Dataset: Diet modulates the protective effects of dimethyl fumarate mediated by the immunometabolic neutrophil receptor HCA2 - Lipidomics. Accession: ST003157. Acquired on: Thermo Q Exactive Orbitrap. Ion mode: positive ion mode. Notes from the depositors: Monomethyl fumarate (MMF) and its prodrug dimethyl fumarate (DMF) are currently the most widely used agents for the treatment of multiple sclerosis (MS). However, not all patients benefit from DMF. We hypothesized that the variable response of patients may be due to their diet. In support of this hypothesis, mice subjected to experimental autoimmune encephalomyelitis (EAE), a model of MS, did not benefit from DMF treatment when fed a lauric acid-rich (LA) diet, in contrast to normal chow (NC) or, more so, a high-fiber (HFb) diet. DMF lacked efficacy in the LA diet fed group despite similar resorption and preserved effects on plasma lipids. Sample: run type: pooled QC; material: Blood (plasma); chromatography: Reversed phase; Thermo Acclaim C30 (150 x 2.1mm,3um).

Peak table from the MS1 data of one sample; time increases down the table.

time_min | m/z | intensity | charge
17.86 | 852.6813 | 2.5e5 | 1
17.86 | 839.6707 | 2.4e5 | -
17.93 | 1391.2390 | 4.1e6 | 1
17.93 | 1339.2072 | 1.0e6 | 1
17.93 | 1365.2228 | 6.9e5 | 1
17.93 | 683.5948 | 4.9e5 | -
17.93 | 1739.4786 | 4.2e5 | 1
17.93 | 682.6708 | 4.2e5 | 1
17.93 | 704.6526 | 4.1e5 | 1
17.93 | 964.7401 | 3.4e5 | 1
17.93 | 969.6947 | 3.1e5 | 1
17.96 | 650.6449 | 1.1e7 | 1
17.96 | 1322.2650 | 4.4e6 | 1
17.96 | 614.6237 | 2.4e6 | 1
17.96 | 880.7151 | 1.0e6 | 1
17.96 | 688.6005 | 7.5e5 | 1
17.96 | 602.6232 | 3.4e5 | 1
17.96 | 740.6142 | 3.3e5 | -
17.96 | 264.2683 | 2.9e5 | -
17.96 | 709.6951 | 2.9e5 | 1
18.00 | 1417.2544 | 5.1e5 | 1
18.00 | 601.5194 | 4.9e5 | 1
18.00 | 735.5692 | 4.3e5 | -
18.00 | 958.7501 | 2.9e5 | 1
18.03 | 762.6611 | 2.9e6 | 1
18.03 | 767.6164 | 2.8e6 | 1
18.03 | 895.7365 | 2.1e6 | 1
18.03 | 921.7511 | 1.8e6 | 1
18.03 | 575.5037 | 4.8e5 | 1
18.05 | 788.6772 | 7.2e6 | 1
18.05 | 793.6324 | 6.6e6 | 1
18.05 | 917.7211 | 2.3e6 | 1
18.05 | 657.5800 | 1.3e6 | 1
18.05 | 913.7699 | 9.9e5 | -
18.05 | 599.5040 | 8.4e5 | 1
18.05 | 809.6081 | 6.8e5 | -
18.05 | 1443.2710 | 5.6e5 | 1
18.05 | 491.4099 | 5.2e5 | 1
18.05 | 888.7092 | 3.4e5 | 1
18.05 | 771.6508 | 3.3e5 | 1
18.05 | 893.6647 | 3.0e5 | 1
18.05 | 978.7907 | 2.9e5 | 1
18.05 | 862.7102 | 2.9e5 | 1
18.05 | 652.6249 | 2.7e5 | 1
18.05 | 933.6958 | 2.4e5 | 1
18.09 | 891.7049 | 1.7e6 | 1
18.09 | 886.7509 | 1.1e6 | 1
18.09 | 699.5963 | 7.4e5 | 1
18.09 | 843.7337 | 7.1e5 | 1
18.09 | 721.5786 | 6.5e5 | 1
18.09 | 837.6550 | 4.7e5 | 1
18.09 | 1128.8576 | 2.5e5 | 1
18.12 | 711.5693 | 1.7e6 | 1
18.12 | 846.6953 | 1.2e6 | 1
18.14 | 703.5854 | 4.0e6 | 1
18.14 | 698.6300 | 2.7e6 | 1
18.14 | 481.4253 | 7.1e5 | 1
18.14 | 719.5593 | 3.0e5 | 1
18.18 | 812.6773 | 4.0e6 | 1
18.18 | 817.6327 | 4.0e6 | 1
18.18 | 872.7106 | 2.1e6 | 1
18.18 | 729.6009 | 1.6e6 | 1
18.18 | 724.6455 | 1.3e6 | 1
18.18 | 833.6074 | 5.5e5 | 1
18.18 | 507.4411 | 3.2e5 | 1
18.21 | 843.6480 | 6.1e5 | 1
18.24 | 940.7416 | 3.5e6 | 1
18.24 | 945.6949 | 3.0e6 | 1
18.24 | 919.7360 | 2.1e6 | 1
18.24 | 838.6928 | 6.1e5 | 1
18.24 | 1014.7887 | 5.3e5 | 1
18.24 | 961.6684 | 4.9e5 | 1
18.24 | 1036.7699 | 3.0e5 | 1
18.28 | 990.7528 | 1.4e6 | 1
18.28 | 995.7106 | 1.3e6 | 1
18.28 | 888.7653 | 1.3e6 | 1
18.28 | 1202.3358 | 8.9e5 | 1
18.28 | 819.6429 | 7.6e5 | -
18.28 | 1045.7267 | 7.0e5 | 1
18.28 | 1040.7680 | 6.9e5 | 1
18.28 | 914.7248 | 6.0e5 | 1
18.28 | 919.6803 | 4.7e5 | 1
18.28 | 1813.4956 | 3.0e5 | 1
18.32 | 674.6422 | 3.9e6 | 1
18.32 | 652.6603 | 3.5e6 | 1
18.32 | 934.7498 | 1.4e6 | 1
18.32 | 939.7043 | 1.2e6 | -
18.32 | 622.6495 | 5.9e5 | 1
18.36 | 840.6847 | 3.4e6 | 1
18.36 | 854.6763 | 2.2e6 | 1
18.36 | 853.6815 | 1.1e6 | -
18.36 | 855.7439 | 9.0e5 | 1
18.36 | 890.7791 | 8.3e5 | 1
18.36 | 634.6497 | 7.2e5 | 1
18.36 | 846.7309 | 6.6e5 | 1
18.36 | 1469.2634 | 4.7e5 | -
18.36 | 750.6609 | 3.7e5 | 1
18.36 | 885.6374 | 3.4e5 | 1
18.36 | 806.7389 | 3.1e5 | -
18.36 | 1471.2699 | 3.1e5 | -
18.36 | 868.7106 | 2.7e5 | -
18.36 | 1104.8582 | 2.5e5 | -
18.39 | 864.7078 | 3.7e6 | 1
18.39 | 833.5836 | 3.0e6 | 1
18.39 | 869.6632 | 2.6e6 | 1
18.39 | 1612.2322 | 2.1e6 | 1
18.39 | 713.5501 | 7.7e5 | 1
18.39 | 869.7211 | 7.1e5 | 1
18.39 | 777.6185 | 6.5e5 | 1
18.39 | 645.4876 | 4.9e5 | 1
18.39 | 671.5035 | 4.3e5 | 1
18.39 | 603.4407 | 4.0e5 | -
18.39 | 763.6040 | 3.2e5 | 1
18.39 | 535.3780 | 2.8e5 | -
18.39 | 659.5036 | 2.7e5 | -
18.39 | 699.5350 | 2.6e5 | -
18.39 | 599.5548 | 2.6e5 | -
18.39 | 577.4252 | 2.4e5 | -
18.43 | 967.8185 | 9.6e5 | 1
18.43 | 941.8048 | 4.1e5 | -
18.43 | 696.6865 | 3.5e5 | 1
18.43 | 718.6683 | 3.1e5 | 1
18.43 | 755.6166 | 2.8e5 | 1
18.45 | 1016.8077 | 3.3e5 | 1
18.49 | 686.6424 | 2.4e6 | 1
18.49 | 646.6498 | 1.5e6 | 1
18.49 | 990.7901 | 7.8e5 | 1
18.49 | 664.6605 | 6.5e5 | 1
18.49 | 1012.7694 | 4.2e5 | 1
18.49 | 913.6909 | 3.7e5 | 1
18.49 | 1034.7532 | 3.3e5 | 1
18.52 | 788.6758 | 4.8e6 | 1
18.52 | 793.6316 | 4.3e6 | 1
18.52 | 687.5690 | 9.2e5 | 1
18.52 | 908.7348 | 5.1e5 | -
18.52 | 809.6075 | 4.4e5 | -
18.55 | 895.6781 | 3.6e6 | 1
18.55 | 921.6939 | 3.5e6 | 1
18.55 | 987.6832 | 1.7e6 | 1
18.55 | 937.6688 | 4.3e5 | 1
18.57 | 890.7222 | 6.8e6 | 1
18.57 | 1016.7665 | 4.0e6 | 1
18.57 | 1021.7247 | 2.0e6 | 1
18.57 | 881.7587 | 8.4e5 | 1
18.62 | 854.7429 | 1.9e6 | -
18.62 | 910.7483 | 1.1e6 | 1
18.62 | 860.7004 | 8.5e5 | -
18.62 | 859.6963 | 8.2e5 | -
18.62 | 1616.3006 | 5.9e5 | 1
18.62 | 960.7627 | 4.8e5 | -
18.62 | 924.7693 | 4.3e5 | -
18.62 | 383.3298 | 3.0e5 | -
18.67 | 840.7054 | 1.1e7 | 1
18.67 | 916.7379 | 1.0e7 | 1
18.67 | 1459.2846 | 9.9e6 | 1
18.67 | 733.5730 | 9.6e6 | 1
18.67 | 493.4239 | 8.7e6 | 1
18.67 | 549.4868 | 7.5e6 | 1
18.67 | 1143.3664 | 7.1e6 | 1
18.67 | 759.5883 | 6.6e6 | 1
18.67 | 785.5855 | 3.9e6 | 1
18.67 | 721.6334 | 3.1e6 | -
18.67 | 914.7791 | 3.0e6 | 1
18.67 | 811.6000 | 2.8e6 | 1
18.67 | 753.6697 | 2.6e6 | 1
18.67 | 1428.1825 | 2.6e6 | 1
18.67 | 888.7639 | 2.2e6 | 1
18.67 | 1454.1979 | 2.2e6 | 1
18.67 | 779.6864 | 1.6e6 | -
18.67 | 780.6798 | 1.6e6 | 1
18.67 | 921.5621 | 1.3e6 | 1
18.67 | 989.5489 | 1.2e6 | -
18.67 | 802.5744 | 1.2e6 | -
18.67 | 947.5772 | 1.0e6 | -
18.67 | 775.5565 | 1.0e6 | -
18.67 | 1567.2884 | 9.2e5 | -
18.67 | 892.7912 | 8.5e5 | 1
18.67 | 1540.2682 | 8.4e5 | 1
18.67 | 918.8093 | 8.2e5 | 1
18.67 | 853.5743 | 7.5e5 | -
18.67 | 961.7680 | 6.5e5 | -
18.67 | 1566.2820 | 5.4e5 | -
18.67 | 1015.5649 | 5.4e5 | -
18.67 | 543.4397 | 3.8e5 | -
18.67 | 628.3741 | 3.6e5 | -
18.67 | 836.6171 | 3.0e5 | -
18.72 | 845.6613 | 2.8e6 | 1
18.72 | 897.7497 | 1.5e6 | 1
18.72 | 871.7344 | 1.0e6 | -
18.72 | 1354.2003 | 8.0e5 | 1
18.72 | 743.6821 | 7.1e5 | -
18.72 | 566.8882 | 2.7e5 | -
18.72 | 844.7107 | 2.5e5 | -
18.72 | 943.8098 | 2.4e5 | -
18.76 | 1490.2549 | 8.0e6 | 1
18.76 | 524.4756 | 2.2e6 | -
18.76 | 1592.2971 | 1.4e6 | -
18.76 | 465.3927 | 1.2e6 | -
18.76 | 1486.3038 | 1.1e6 | -
18.76 | 1618.3109 | 7.0e5 | 1
